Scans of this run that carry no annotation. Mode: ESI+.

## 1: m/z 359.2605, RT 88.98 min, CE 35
341.359 : 1000 | 323.201 : 101 | 315.307 : 66 | 265.326 : 112 | 251.298 : 280 | 247.014 : 144 | 228.990 : 49 | 135.066 : 64.

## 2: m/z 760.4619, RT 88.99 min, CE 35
743.375 : 1000 | 742.763 : 178 | 655.215 : 57 | 639.347 : 86 | 637.425 : 45 | 636.711 : 42 | 611.361 : 56 | 416.798 : 45 | 373.056 : 49 | 353.213 : 40.

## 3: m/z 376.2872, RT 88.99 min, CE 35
359.143 : 1000 | 358.078 : 396 | 345.020 : 74 | 341.319 : 801 | 326.381 : 192 | 323.387 : 254 | 315.926 : 87 | 302.293 : 143 | 281.206 : 54 | 269.204 : 120 | 250.187 : 141 | 223.273 : 86 | 200.088 : 71 | 197.025 : 250 | 122.896 : 104.

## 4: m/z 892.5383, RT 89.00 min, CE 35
875.346 : 1000 | 865.513 : 65 | 771.369 : 93 | 709.486 : 56 | 445.270 : 53 | 373.253 : 41.

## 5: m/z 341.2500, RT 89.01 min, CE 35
323.294 : 1000 | 305.175 : 44.

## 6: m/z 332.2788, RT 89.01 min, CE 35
314.205 : 1000 | 301.099 : 222 | 279.329 : 763 | 276.272 : 197 | 262.131 : 99 | 254.300 : 272 | 239.304 : 249 | 213.260 : 172 | 205.118 : 275 | 140.181 : 97.

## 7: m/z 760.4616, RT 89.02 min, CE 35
743.287 : 1000 | 725.254 : 117 | 655.336 : 63 | 639.211 : 213 | 606.536 : 54 | 595.412 : 89 | 549.229 : 61 | 417.220 : 46 | 373.073 : 79 | 359.058 : 131 | 224.968 : 96.

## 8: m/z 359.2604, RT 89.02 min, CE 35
341.287 : 1000 | 265.292 : 99 | 251.260 : 274 | 247.236 : 50.

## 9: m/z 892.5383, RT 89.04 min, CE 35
875.255 : 1000 | 831.517 : 83 | 787.121 : 44 | 771.475 : 80 | 533.420 : 60 | 417.082 : 95 | 373.227 : 50 | 309.198 : 58.

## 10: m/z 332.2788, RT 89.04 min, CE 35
315.203 : 431 | 314.160 : 557 | 297.206 : 250 | 288.291 : 45 | 283.194 : 106 | 279.280 : 1000 | 273.340 : 46 | 251.292 : 45 | 241.302 : 49 | 227.126 : 124 | 213.171 : 52 | 210.177 : 83 | 165.073 : 56 | 154.083 : 60 | 149.067 : 87 | 139.002 : 56.

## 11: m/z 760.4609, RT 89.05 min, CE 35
743.301 : 1000 | 639.329 : 80 | 373.226 : 46.

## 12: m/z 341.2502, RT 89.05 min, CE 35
325.300 : 1000 | 307.277 : 68 | 294.289 : 48.

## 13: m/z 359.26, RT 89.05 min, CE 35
341.320 : 1000 | 328.297 : 61 | 323.346 : 57 | 265.200 : 117 | 251.191 : 264 | 247.143 : 89.

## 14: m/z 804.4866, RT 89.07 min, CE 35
787.251 : 1000 | 743.310 : 42 | 683.314 : 89 | 681.375 : 63 | 373.125 : 50.

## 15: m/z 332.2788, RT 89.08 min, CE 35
315.172 : 189 | 314.356 : 610 | 304.354 : 215 | 301.113 : 270 | 297.305 : 371 | 283.145 : 174 | 279.266 : 1000 | 269.100 : 505 | 255.167 : 145 | 247.191 : 79 | 241.117 : 159 | 227.213 : 353 | 155.085 : 166 | 135.080 : 103 | 133.947 : 101 | 125.036 : 85 | 109.047 : 206.

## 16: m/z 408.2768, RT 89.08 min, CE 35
391.375 : 418 | 390.213 : 1000 | 377.402 : 285 | 372.273 : 110 | 363.395 : 204 | 362.280 : 95 | 359.001 : 581 | 357.160 : 76 | 355.434 : 77 | 354.818 : 138 | 341.373 : 258 | 318.196 : 155 | 317.216 : 148 | 313.332 : 127 | 256.147 : 76 | 231.286 : 107 | 229.184 : 182 | 223.030 : 167 | 201.121 : 311 | 183.044 : 142 | 173.079 : 114 | 134.875 : 120.

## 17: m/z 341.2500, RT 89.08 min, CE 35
325.269 : 1000 | 307.239 : 69.

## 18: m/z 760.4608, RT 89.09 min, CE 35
752.291 : 66 | 744.395 : 1000 | 743.682 : 400 | 725.539 : 72 | 700.242 : 51 | 656.189 : 91 | 640.326 : 123 | 639.460 : 60 | 534.396 : 78 | 372.928 : 86 | 251.120 : 67.

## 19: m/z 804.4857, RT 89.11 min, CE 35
787.301 : 1000 | 769.382 : 42 | 683.213 : 134 | 373.148 : 71.

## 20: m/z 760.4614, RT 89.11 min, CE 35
744.335 : 1000 | 743.600 : 174 | 739.388 : 99 | 701.292 : 153 | 642.219 : 47 | 640.357 : 121 | 593.478 : 60 | 557.657 : 53 | 533.889 : 83 | 489.293 : 41 | 418.309 : 56 | 397.117 : 53.

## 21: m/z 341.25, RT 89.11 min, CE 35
325.237 : 1000 | 324.186 : 102 | 307.251 : 72 | 301.312 : 54.

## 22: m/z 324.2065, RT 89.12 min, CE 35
268.230 : 1000.

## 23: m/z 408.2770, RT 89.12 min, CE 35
390.357 : 1000 | 380.230 : 82 | 372.997 : 386 | 364.201 : 68 | 359.145 : 487 | 355.402 : 73 | 348.217 : 132 | 340.915 : 319 | 338.316 : 123 | 316.185 : 59 | 287.278 : 197 | 271.337 : 141 | 267.224 : 68 | 264.731 : 254 | 200.994 : 62 | 191.042 : 72 | 183.047 : 110 | 177.098 : 56 | 158.851 : 62 | 154.818 : 129 | 150.932 : 102 | 125.035 : 118.

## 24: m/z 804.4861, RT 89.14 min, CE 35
787.446 : 1000 | 786.837 : 331 | 759.883 : 82 | 725.081 : 98 | 683.389 : 110 | 459.267 : 85 | 419.012 : 41 | 417.064 : 62 | 415.393 : 92 | 373.384 : 54 | 303.301 : 59.

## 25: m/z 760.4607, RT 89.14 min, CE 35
744.385 : 1000 | 743.448 : 300 | 699.983 : 51 | 683.032 : 41 | 656.085 : 65 | 640.221 : 89 | 374.266 : 49.

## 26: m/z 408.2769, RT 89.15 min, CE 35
391.227 : 304 | 390.340 : 1000 | 377.408 : 54 | 359.157 : 256 | 343.237 : 53 | 341.284 : 231 | 321.230 : 50 | 318.679 : 445 | 315.045 : 77 | 299.329 : 99 | 296.081 : 53 | 286.725 : 46 | 280.235 : 152 | 266.838 : 48 | 239.011 : 41 | 236.164 : 154 | 200.993 : 47 | 199.200 : 93.

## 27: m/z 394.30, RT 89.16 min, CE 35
379.652 : 48 | 377.395 : 315 | 376.203 : 1000 | 362.968 : 44 | 352.876 : 91 | 349.358 : 48 | 345.653 : 60 | 334.324 : 124 | 329.714 : 44 | 308.080 : 92 | 296.300 : 114 | 284.244 : 100 | 283.273 : 132 | 275.330 : 140 | 267.183 : 100 | 239.264 : 152 | 237.167 : 129 | 185.230 : 40 | 157.172 : 44 | 131.042 : 76.

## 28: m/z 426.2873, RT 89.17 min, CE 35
408.336 : 1000 | 407.735 : 501 | 395.286 : 97 | 385.029 : 46 | 379.723 : 154 | 368.073 : 87 | 356.211 : 253 | 337.133 : 161 | 336.068 : 125 | 334.249 : 97 | 297.312 : 73 | 245.268 : 71 | 198.069 : 131 | 174.911 : 188 | 159.006 : 76.

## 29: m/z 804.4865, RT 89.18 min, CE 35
788.412 : 1000 | 787.472 : 329 | 769.999 : 70 | 685.091 : 44 | 684.296 : 92 | 683.181 : 74 | 640.328 : 41 | 594.252 : 50 | 550.493 : 55 | 417.678 : 41 | 373.134 : 48 | 295.184 : 42.

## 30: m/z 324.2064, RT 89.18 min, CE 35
268.255 : 1000.

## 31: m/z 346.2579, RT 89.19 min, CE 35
328.908 : 481 | 328.097 : 778 | 315.212 : 603 | 310.835 : 774 | 310.128 : 787 | 302.296 : 88 | 297.316 : 173 | 289.231 : 366 | 287.261 : 131 | 279.235 : 1000 | 275.330 : 316 | 258.235 : 79 | 257.079 : 137 | 242.757 : 79 | 239.293 : 318 | 235.035 : 101 | 233.142 : 101 | 227.214 : 74 | 225.229 : 206 | 201.953 : 180 | 144.996 : 70 | 109.077 : 219.

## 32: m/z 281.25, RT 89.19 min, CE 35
272.165 : 109 | 263.241 : 1000 | 253.117 : 80 | 251.062 : 56 | 245.307 : 668 | 239.203 : 253 | 236.226 : 65 | 223.241 : 152 | 221.144 : 51 | 200.027 : 120 | 199.191 : 71 | 191.234 : 80 | 189.194 : 85 | 169.012 : 52 | 155.081 : 73 | 151.121 : 47 | 147.042 : 59 | 133.137 : 46 | 122.971 : 53.

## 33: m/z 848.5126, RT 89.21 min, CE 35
834.487 : 42 | 831.389 : 1000 | 787.341 : 61 | 727.206 : 121 | 533.586 : 51 | 491.463 : 96 | 485.330 : 47 | 401.274 : 42 | 397.030 : 101.

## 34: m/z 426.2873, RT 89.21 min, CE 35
423.950 : 72 | 416.687 : 115 | 409.360 : 421 | 408.301 : 1000 | 407.272 : 459 | 385.236 : 78 | 372.890 : 68 | 370.326 : 52 | 357.270 : 76 | 354.230 : 69 | 336.071 : 69 | 299.315 : 75 | 281.223 : 78 | 269.147 : 89 | 259.290 : 51 | 241.813 : 51 | 240.274 : 71 | 223.223 : 56 | 187.026 : 53 | 177.054 : 65 | 171.110 : 69 | 143.116 : 59.

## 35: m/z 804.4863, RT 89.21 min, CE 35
788.437 : 1000 | 787.497 : 802 | 753.482 : 44 | 684.235 : 169 | 683.155 : 73 | 611.675 : 40 | 594.217 : 87 | 549.271 : 60 | 447.367 : 54 | 417.961 : 53 | 329.070 : 46.

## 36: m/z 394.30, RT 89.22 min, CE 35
376.358 : 1000 | 367.724 : 394 | 363.189 : 387 | 350.060 : 395 | 341.016 : 245 | 323.755 : 282 | 323.116 : 438 | 304.023 : 159 | 296.959 : 114 | 287.883 : 288 | 271.253 : 265 | 268.026 : 344 | 234.091 : 221 | 185.094 : 266 | 171.062 : 115.

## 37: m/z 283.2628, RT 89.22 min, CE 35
274.084 : 94 | 265.190 : 1000 | 247.244 : 463 | 242.081 : 47 | 237.256 : 48 | 224.962 : 87 | 168.933 : 66 | 151.160 : 41 | 149.144 : 93 | 135.079 : 128 | 121.075 : 70 | 100.977 : 65 | 94.876 : 138.

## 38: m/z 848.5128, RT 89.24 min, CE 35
831.258 : 1000 | 727.363 : 234 | 683.483 : 46 | 674.059 : 51 | 637.138 : 54 | 593.194 : 91 | 309.030 : 49 | 251.125 : 101.

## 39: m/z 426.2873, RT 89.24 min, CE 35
409.252 : 538 | 408.243 : 1000 | 407.237 : 139 | 395.272 : 48 | 390.935 : 99 | 386.137 : 57 | 384.804 : 173 | 382.869 : 48 | 365.361 : 81 | 303.999 : 71 | 302.010 : 51 | 299.138 : 44 | 281.306 : 139 | 267.003 : 54 | 266.203 : 54 | 234.222 : 172 | 183.150 : 159 | 179.138 : 115.

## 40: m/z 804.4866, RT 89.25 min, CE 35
788.354 : 1000 | 787.288 : 186 | 770.366 : 55 | 719.808 : 41 | 700.114 : 47 | 683.973 : 104 | 489.579 : 48 | 418.070 : 227 | 374.458 : 69 | 355.379 : 100 | 312.219 : 50 | 278.178 : 49.

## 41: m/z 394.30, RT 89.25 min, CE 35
382.147 : 116 | 376.370 : 1000 | 373.214 : 94 | 337.732 : 328 | 329.335 : 81 | 304.128 : 344 | 221.081 : 99 | 207.023 : 93 | 201.186 : 138 | 199.084 : 205 | 196.066 : 154 | 158.890 : 117 | 149.094 : 244.

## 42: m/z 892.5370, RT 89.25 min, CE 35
876.379 : 403 | 875.286 : 1000 | 861.261 : 59 | 787.536 : 64 | 771.292 : 53 | 744.438 : 53 | 715.089 : 75 | 712.590 : 56 | 683.630 : 44 | 585.225 : 57 | 373.231 : 185.

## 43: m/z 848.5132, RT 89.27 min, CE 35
831.283 : 1000 | 743.156 : 46 | 727.180 : 104 | 373.190 : 72.

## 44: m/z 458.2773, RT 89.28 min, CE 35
441.292 : 308 | 440.343 : 973 | 439.710 : 1000 | 428.985 : 154 | 422.225 : 153 | 418.121 : 128 | 417.302 : 216 | 413.193 : 100 | 412.130 : 226 | 410.488 : 149 | 409.268 : 249 | 404.999 : 184 | 370.098 : 282 | 323.804 : 392 | 290.150 : 159 | 289.186 : 405 | 281.315 : 274 | 279.286 : 136 | 262.161 : 148 | 252.829 : 133 | 186.816 : 155 | 141.995 : 100.

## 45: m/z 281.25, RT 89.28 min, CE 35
263.172 : 1000 | 245.310 : 588 | 239.259 : 158 | 223.177 : 139 | 183.008 : 68 | 169.143 : 60 | 139.034 : 52 | 95.016 : 84.

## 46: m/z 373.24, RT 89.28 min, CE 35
355.385 : 1000 | 338.314 : 52 | 337.214 : 147 | 314.915 : 63 | 283.339 : 61 | 281.274 : 329 | 279.249 : 194 | 265.144 : 102 | 261.140 : 44 | 215.057 : 57 | 210.989 : 55 | 173.099 : 136 | 159.039 : 59.

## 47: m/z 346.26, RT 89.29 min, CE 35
329.004 : 326 | 328.244 : 1000 | 315.009 : 194 | 311.179 : 98 | 297.089 : 156 | 286.199 : 140 | 279.295 : 899 | 239.104 : 171 | 235.191 : 112 | 227.142 : 387 | 222.762 : 89 | 213.250 : 72 | 211.195 : 241 | 193.097 : 88 | 183.154 : 119 | 177.081 : 68 | 169.019 : 93 | 151.029 : 199 | 143.028 : 77 | 137.094 : 88 | 112.899 : 76 | 109.040 : 64.

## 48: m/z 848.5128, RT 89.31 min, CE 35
832.363 : 792 | 831.350 : 1000 | 812.890 : 40 | 787.561 : 48 | 744.314 : 54 | 728.401 : 214 | 727.045 : 119 | 621.263 : 66 | 596.246 : 48 | 533.205 : 42 | 447.194 : 71 | 441.229 : 48 | 417.204 : 51 | 397.167 : 87 | 374.319 : 45 | 373.401 : 63 | 313.382 : 60 | 308.779 : 50 | 299.078 : 43 | 295.126 : 61.

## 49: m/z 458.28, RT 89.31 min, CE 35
452.664 : 67 | 441.346 : 603 | 440.219 : 1000 | 438.944 : 345 | 429.252 : 87 | 426.865 : 103 | 423.294 : 151 | 417.340 : 161 | 413.363 : 63 | 412.248 : 108 | 409.190 : 114 | 388.283 : 93 | 383.430 : 99 | 369.198 : 116 | 367.984 : 249 | 353.413 : 329 | 326.406 : 63 | 316.007 : 73 | 309.015 : 73 | 257.246 : 69 | 207.150 : 166 | 196.875 : 112.

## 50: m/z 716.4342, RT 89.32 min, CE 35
699.366 : 1000 | 698.451 : 55 | 681.285 : 57 | 595.259 : 196.

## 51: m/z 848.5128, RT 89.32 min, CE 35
833.554 : 1000 | 832.507 : 378 | 745.628 : 208 | 729.491 : 181 | 728.561 : 132 | 620.782 : 365 | 464.202 : 544 | 374.384 : 566.

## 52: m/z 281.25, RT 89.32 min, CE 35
263.285 : 1000 | 250.133 : 50 | 239.166 : 121 | 225.168 : 82 | 223.212 : 124 | 193.175 : 51 | 191.003 : 54 | 189.126 : 62 | 182.887 : 161 | 175.199 : 74 | 165.204 : 49 | 161.074 : 55 | 155.151 : 75 | 149.164 : 45 | 120.999 : 52.

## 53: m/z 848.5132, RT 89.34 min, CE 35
832.370 : 598 | 831.290 : 1000 | 788.433 : 47 | 787.226 : 74 | 744.396 : 40 | 728.300 : 49 | 727.278 : 140 | 401.220 : 62 | 373.268 : 83.

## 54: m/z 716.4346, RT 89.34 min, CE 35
699.250 : 1000 | 595.265 : 150 | 311.203 : 41.

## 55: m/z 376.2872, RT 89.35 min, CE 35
359.064 : 479 | 358.206 : 87 | 344.661 : 67 | 341.209 : 1000 | 327.053 : 490 | 317.084 : 49 | 291.226 : 63 | 289.318 : 107 | 273.243 : 64 | 237.265 : 94 | 229.124 : 91 | 199.237 : 47 | 185.181 : 47 | 175.035 : 146 | 139.059 : 47.

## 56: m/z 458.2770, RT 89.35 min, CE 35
441.185 : 314 | 440.360 : 536 | 439.759 : 1000 | 427.183 : 267 | 423.393 : 120 | 421.120 : 228 | 418.834 : 301 | 409.220 : 417 | 404.050 : 190 | 389.376 : 82 | 381.249 : 109 | 378.400 : 217 | 371.653 : 181 | 355.430 : 125 | 342.016 : 66 | 324.370 : 98 | 278.996 : 71 | 278.050 : 226 | 241.304 : 124 | 215.038 : 146 | 189.080 : 126 | 172.842 : 125.

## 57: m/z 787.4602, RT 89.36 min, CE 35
743.499 : 142 | 729.805 : 1000 | 699.542 : 863 | 683.147 : 218 | 611.553 : 554 | 595.442 : 346 | 588.055 : 720 | 566.959 : 181 | 551.532 : 475 | 533.607 : 155 | 417.281 : 168 | 404.835 : 203 | 369.971 : 103 | 327.325 : 609 | 260.148 : 383.

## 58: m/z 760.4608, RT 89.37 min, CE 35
743.314 : 1000 | 639.357 : 53 | 373.098 : 75 | 309.065 : 43.

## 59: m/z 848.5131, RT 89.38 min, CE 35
832.293 : 823 | 831.315 : 1000 | 830.692 : 75 | 744.547 : 72 | 743.094 : 43 | 728.395 : 117 | 727.159 : 113 | 637.081 : 50 | 461.269 : 42 | 373.301 : 72 | 308.783 : 42.

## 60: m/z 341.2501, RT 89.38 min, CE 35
323.252 : 1000.

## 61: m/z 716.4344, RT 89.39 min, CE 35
699.338 : 1000 | 655.349 : 79 | 611.234 : 42 | 595.239 : 102 | 593.156 : 40.

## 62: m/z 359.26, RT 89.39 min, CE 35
341.203 : 1000 | 265.150 : 140 | 251.133 : 355 | 247.255 : 61.

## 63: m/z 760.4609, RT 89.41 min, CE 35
743.269 : 1000 | 699.248 : 59 | 639.238 : 208 | 373.217 : 84 | 225.139 : 46.

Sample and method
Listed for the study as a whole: food metagenome, blank sample
Acquired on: LTQ-FT (Thermo Fisher Scientific)
Sample: food: Honey; organism: food metagenome
Title: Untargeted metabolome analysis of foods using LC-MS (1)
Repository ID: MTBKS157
